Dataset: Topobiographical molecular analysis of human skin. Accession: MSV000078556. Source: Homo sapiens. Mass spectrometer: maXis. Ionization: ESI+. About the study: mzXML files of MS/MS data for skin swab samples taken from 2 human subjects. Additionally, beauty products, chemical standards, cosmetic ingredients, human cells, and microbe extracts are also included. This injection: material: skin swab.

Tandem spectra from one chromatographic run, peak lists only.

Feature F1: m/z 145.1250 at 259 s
100.091 (5)
103.076 (43)
104.082 (7)
109.103 (12)
110.105 (5)
111.082 (6)
115.056 (5)
115.076 (17)
117.092 (17)
121.967 (6)
122.019 (5)
127.112 (5)
128.949 (5)
143.083 (5)
145.124 (100)

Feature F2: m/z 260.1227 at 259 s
95.052 (60)
114.137 (69)
119.018 (69)
136.091 (57)
153.056 (66)
158.120 (57)
183.068 (60)
186.055 (83)
189.089 (54)
194.189 (60)
201.081 (49)
204.018 (60)
219.087 (54)
234.218 (66)
235.059 (40)
237.093 (57)
240.201 (57)
240.232 (71)
241.117 (60)
242.107 (100)
258.080 (40)
258.248 (66)

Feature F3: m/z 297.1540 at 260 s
98.978 (7)
107.050 (100)
108.050 (9)
110.120 (8)
121.094 (9)
131.048 (9)
133.069 (7)
169.032 (10)
171.122 (9)
217.122 (9)
226.087 (9)
233.099 (8)
237.105 (7)
244.139 (7)
245.078 (8)
251.103 (14)
255.162 (12)
257.246 (18)
273.174 (7)
276.093 (10)
276.258 (9)
277.211 (13)

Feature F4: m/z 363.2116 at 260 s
105.035 (26)
107.038 (29)
111.040 (26)
125.095 (27)
149.054 (27)
153.115 (32)
155.105 (26)
161.059 (26)
163.074 (27)
164.078 (52)
171.106 (27)
179.005 (26)
192.080 (30)
219.096 (37)
225.191 (27)
235.208 (32)
263.134 (26)
278.128 (27)
310.207 (36)
323.069 (30)
325.235 (27)
363.212 (100)

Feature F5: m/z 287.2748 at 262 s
88.083 (3)
143.109 (3)
145.125 (3)
151.080 (3)
159.194 (4)
171.140 (4)
177.169 (3)
181.174 (3)
201.086 (5)
226.131 (3)
226.216 (100)
227.221 (14)
269.260 (6)
270.242 (26)
271.246 (6)
285.276 (4)

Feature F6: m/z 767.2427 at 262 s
365.063 (23)
366.067 (5)
395.110 (100)
396.113 (28)
397.114 (4)
413.126 (3)

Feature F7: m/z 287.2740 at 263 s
121.106 (5)
122.104 (5)
125.095 (6)
155.105 (6)
161.138 (5)
168.025 (5)
192.108 (5)
201.182 (5)
210.117 (5)
225.155 (5)
226.218 (100)
227.216 (25)
228.232 (6)
237.102 (5)
239.053 (8)
247.131 (5)
264.144 (5)
265.089 (5)
268.267 (5)
270.243 (24)
276.149 (5)
287.270 (64)

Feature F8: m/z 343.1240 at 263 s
105.034 (42)
133.066 (32)
135.041 (32)
141.090 (25)
153.018 (97)
163.075 (100)
166.827 (21)
181.010 (26)
199.029 (32)
209.161 (25)
211.134 (28)
214.059 (28)
243.063 (23)
257.077 (24)
270.050 (51)
285.078 (68)
291.195 (30)
298.052 (24)
299.055 (28)
313.069 (96)
314.066 (34)
325.210 (31)

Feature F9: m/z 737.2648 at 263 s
102.068 (7)
120.090 (7)
179.114 (7)
199.123 (8)
269.167 (8)
294.687 (8)
328.964 (10)
334.180 (8)
365.099 (43)
365.135 (70)
366.098 (25)
366.141 (26)
367.098 (9)
367.138 (9)
395.110 (100)
396.113 (19)
397.111 (11)
552.985 (8)
561.183 (7)
596.382 (7)
652.228 (8)
737.260 (8)

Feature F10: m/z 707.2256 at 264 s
159.077 (7)
181.086 (7)
230.246 (9)
238.015 (6)
312.062 (7)
335.049 (7)
337.102 (24)
365.099 (100)
365.138 (46)
366.103 (30)
366.137 (13)
367.106 (8)
370.230 (7)
373.239 (7)
387.234 (6)
388.730 (8)
395.108 (22)
432.932 (7)
439.255 (6)
519.773 (9)
583.840 (7)
705.389 (7)

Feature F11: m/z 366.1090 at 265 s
111.082 (49)
123.011 (56)
131.002 (59)
147.020 (46)
147.052 (49)
187.115 (51)
187.153 (49)
210.899 (59)
223.125 (59)
229.077 (88)
243.092 (85)
271.167 (59)
289.188 (46)
313.222 (54)
334.726 (56)
335.064 (46)
343.214 (49)
347.181 (49)
348.668 (56)
364.188 (100)
364.216 (39)

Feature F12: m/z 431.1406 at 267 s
113.037 (4)
227.140 (6)
244.071 (6)
251.050 (4)
274.078 (9)
287.056 (11)
288.068 (5)
302.077 (6)
330.064 (5)
340.056 (6)
341.069 (7)
342.066 (5)
343.050 (5)
355.034 (4)
357.057 (8)
358.068 (8)
371.053 (5)
383.222 (5)
386.061 (4)
401.089 (5)
429.247 (8)
431.134 (100)

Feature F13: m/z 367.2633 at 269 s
105.072 (8)
133.102 (10)
187.025 (10)
213.133 (7)
219.013 (8)
243.103 (7)
244.118 (8)
267.109 (8)
323.159 (7)
327.200 (7)
348.260 (7)
365.069 (8)
365.137 (100)
365.193 (9)
365.238 (8)

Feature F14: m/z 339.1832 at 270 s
102.058 (2)
127.075 (2)
155.077 (2)
163.075 (3)
169.089 (2)
170.083 (2)
177.092 (2)
198.019 (2)
211.133 (2)
259.185 (2)
267.122 (2)
295.254 (2)
301.097 (2)
303.203 (2)
317.200 (3)
318.143 (2)
320.192 (2)
325.224 (2)
330.946 (2)
337.104 (34)
337.173 (2)
339.179 (100)

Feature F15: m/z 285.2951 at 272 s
103.078 (3)
106.087 (4)
113.061 (5)
117.095 (3)
159.136 (3)
163.152 (3)
165.139 (3)
183.068 (3)
225.994 (3)
240.158 (3)
240.232 (100)
241.235 (29)
242.236 (3)
243.227 (6)
254.134 (3)
267.184 (4)

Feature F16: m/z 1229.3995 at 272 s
395.073 (6)
410.098 (15)
411.101 (3)
425.121 (100)
426.125 (17)
427.126 (5)
827.253 (60)
828.255 (20)
829.257 (6)

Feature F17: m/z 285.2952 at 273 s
89.059 (7)
105.074 (8)
106.087 (9)
123.113 (6)
125.093 (7)
133.102 (7)
157.122 (14)
192.161 (7)
192.183 (7)
200.135 (6)
201.180 (6)
218.135 (8)
222.054 (7)
225.125 (7)
226.216 (6)
229.225 (6)
240.233 (100)
241.051 (18)
241.237 (7)
245.078 (7)
249.186 (11)
267.202 (9)

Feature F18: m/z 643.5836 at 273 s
109.102 (4)
135.043 (5)
165.162 (9)
183.173 (11)
184.181 (4)
195.115 (5)
225.173 (6)
240.233 (100)
241.235 (14)
242.250 (4)
261.158 (5)
263.218 (4)
281.251 (4)
294.142 (4)
301.288 (18)
302.286 (5)
343.296 (57)
344.300 (20)
371.255 (6)
387.117 (4)
595.126 (4)
611.264 (4)

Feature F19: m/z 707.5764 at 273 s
102.072 (6)
126.051 (9)
183.130 (7)
209.141 (6)
210.114 (8)
221.146 (8)
221.179 (6)
240.234 (44)
241.238 (17)
262.215 (13)
301.285 (13)
304.245 (6)
307.270 (26)
339.706 (7)
341.206 (7)
355.250 (6)
365.134 (13)
365.277 (92)
366.280 (27)
469.924 (7)
705.055 (12)
707.567 (100)

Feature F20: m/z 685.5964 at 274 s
109.098 (4)
155.097 (5)
207.105 (4)
227.132 (4)
240.232 (100)
241.236 (21)
249.166 (4)
285.293 (4)
311.180 (4)
329.870 (5)
343.294 (95)
344.299 (12)
345.306 (7)
354.229 (4)
365.279 (7)
366.280 (4)
405.151 (4)
432.179 (4)
444.194 (4)
462.275 (5)
543.984 (4)
618.292 (5)

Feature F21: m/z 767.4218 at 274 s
126.051 (8)
169.079 (6)
240.234 (20)
241.238 (8)
262.212 (12)
263.211 (6)
284.175 (6)
308.277 (7)
343.291 (6)
365.133 (29)
365.211 (5)
365.278 (100)
366.135 (10)
366.276 (31)
367.136 (7)
427.135 (6)
431.134 (6)
443.005 (6)
478.952 (7)
511.201 (6)
526.197 (6)
576.805 (7)

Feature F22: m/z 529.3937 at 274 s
123.118 (54)
140.148 (100)
155.105 (62)
165.131 (62)
167.109 (51)
171.132 (57)
181.086 (59)
194.031 (62)
221.128 (62)
227.134 (73)
285.229 (54)
349.177 (51)
362.267 (51)
380.208 (51)
436.131 (51)
443.206 (54)
449.199 (68)
482.378 (84)
491.270 (59)
514.316 (51)
520.013 (51)

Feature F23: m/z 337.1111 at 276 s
119.087 (67)
149.100 (52)
185.132 (50)
212.159 (57)
218.963 (48)
223.238 (50)
226.215 (52)
283.158 (52)
314.060 (48)
317.208 (37)
319.275 (52)
325.174 (57)
335.191 (40)
335.219 (100)

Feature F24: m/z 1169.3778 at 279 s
130.080 (3)
335.058 (6)
350.073 (11)
365.057 (4)
365.100 (64)
366.101 (12)
395.072 (29)
395.228 (4)
396.078 (9)
397.073 (6)
403.134 (3)
410.097 (30)
411.098 (6)
425.119 (100)
426.125 (23)
427.130 (10)
767.230 (70)
768.236 (42)
769.240 (15)
770.238 (5)
827.251 (43)
828.251 (13)

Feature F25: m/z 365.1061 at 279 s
105.033 (33)
135.089 (41)
158.931 (38)
203.084 (33)
209.118 (36)
283.214 (38)
285.222 (33)
311.223 (33)
329.144 (31)
335.053 (46)
347.233 (38)
350.074 (100)
351.063 (33)
351.220 (44)
363.228 (34)

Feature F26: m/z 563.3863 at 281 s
135.082 (50)
153.091 (87)
168.095 (67)
171.101 (47)
175.132 (75)
201.936 (53)
227.123 (55)
233.072 (50)
249.138 (50)
298.024 (55)
336.285 (63)
373.185 (100)
374.183 (57)
379.209 (60)
405.183 (50)
415.228 (93)
439.109 (57)
455.249 (55)
478.126 (53)
505.320 (55)
561.311 (67)
561.347 (85)

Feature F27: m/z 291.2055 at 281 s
288.290 (21)
289.293 (100)

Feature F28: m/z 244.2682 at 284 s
146.072 (56)
148.051 (56)
164.027 (59)
183.058 (59)
185.102 (62)
190.077 (65)
192.136 (79)
201.067 (100)
204.075 (79)
210.025 (59)
210.072 (85)
211.075 (76)
223.072 (62)
225.997 (59)
227.164 (65)

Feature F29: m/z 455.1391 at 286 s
109.071 (28)
194.122 (24)
201.126 (25)
234.191 (24)
249.179 (25)
252.204 (25)
267.073 (25)
275.159 (25)
332.022 (24)
352.017 (24)
373.285 (24)
390.205 (24)
401.394 (24)
401.849 (27)
411.249 (26)
417.294 (28)
425.083 (69)
439.266 (45)
440.106 (100)
441.107 (67)
442.114 (26)
453.124 (87)

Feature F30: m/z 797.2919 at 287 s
180.092 (6)
289.188 (6)
291.172 (8)
321.895 (6)
363.210 (7)
365.135 (100)
365.196 (9)
366.138 (24)
366.199 (10)
367.142 (10)
386.225 (7)
425.082 (17)
455.130 (60)
456.131 (12)
492.306 (7)
538.334 (7)
578.362 (6)
644.887 (7)
669.190 (7)
677.061 (7)
677.226 (7)
702.167 (6)
